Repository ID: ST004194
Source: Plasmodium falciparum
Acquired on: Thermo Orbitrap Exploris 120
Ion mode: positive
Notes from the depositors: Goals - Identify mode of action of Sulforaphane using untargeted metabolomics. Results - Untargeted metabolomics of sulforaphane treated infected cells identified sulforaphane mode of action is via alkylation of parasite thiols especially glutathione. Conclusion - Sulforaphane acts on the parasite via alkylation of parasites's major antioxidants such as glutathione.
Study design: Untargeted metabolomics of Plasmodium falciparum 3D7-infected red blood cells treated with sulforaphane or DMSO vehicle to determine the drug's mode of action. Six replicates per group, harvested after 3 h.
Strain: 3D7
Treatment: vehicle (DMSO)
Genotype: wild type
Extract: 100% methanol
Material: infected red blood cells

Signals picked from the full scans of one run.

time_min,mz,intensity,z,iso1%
11.27,359.148,4.2e5,-,-
11.27,83.060,3.5e5,-,-
11.27,513.223,3.4e5,-,-
11.27,566.428,3.1e5,-,-
11.27,450.100,3.0e5,-,-
11.27,815.700,2.2e5,-,-
11.29,184.058,9.0e5,-,-
11.29,148.064,5.4e5,-,-
11.29,184.040,4.7e5,-,-
11.29,157.074,4.4e5,-,-
11.29,226.180,2.3e5,-,-
11.30,75.502,3.1e6,-,-
11.30,270.083,9.9e5,-,-
11.30,435.146,9.6e5,-,-
11.30,212.102,8.1e5,-,-
11.30,212.090,6.7e5,-,-
11.30,855.066,6.6e5,-,-
11.30,263.050,6.6e5,-,-
11.30,309.129,5.5e5,-,-
11.30,288.155,5.1e5,-,-
11.30,575.090,4.6e5,-,-
11.30,679.550,4.6e5,-,-
11.30,253.122,4.5e5,-,-
11.30,443.163,4.1e5,-,-
11.30,184.048,4.0e5,-,-
11.30,669.180,3.5e5,-,-
11.30,519.114,3.5e5,-,-
11.30,215.094,3.3e5,-,-
11.30,318.202,2.9e5,-,-
11.30,198.149,2.6e5,-,-
11.30,340.028,2.5e5,-,-
11.30,469.339,2.3e5,-,-
11.32,110.071,3.0e6,-,-
11.32,335.064,1.4e6,-,-
11.32,342.133,1.2e6,-,-
11.32,450.019,1.0e6,1,19
11.32,267.098,5.4e5,-,-
11.32,619.688,4.1e5,-,-
11.32,205.082,3.8e5,-,-
11.32,531.251,3.1e5,-,-
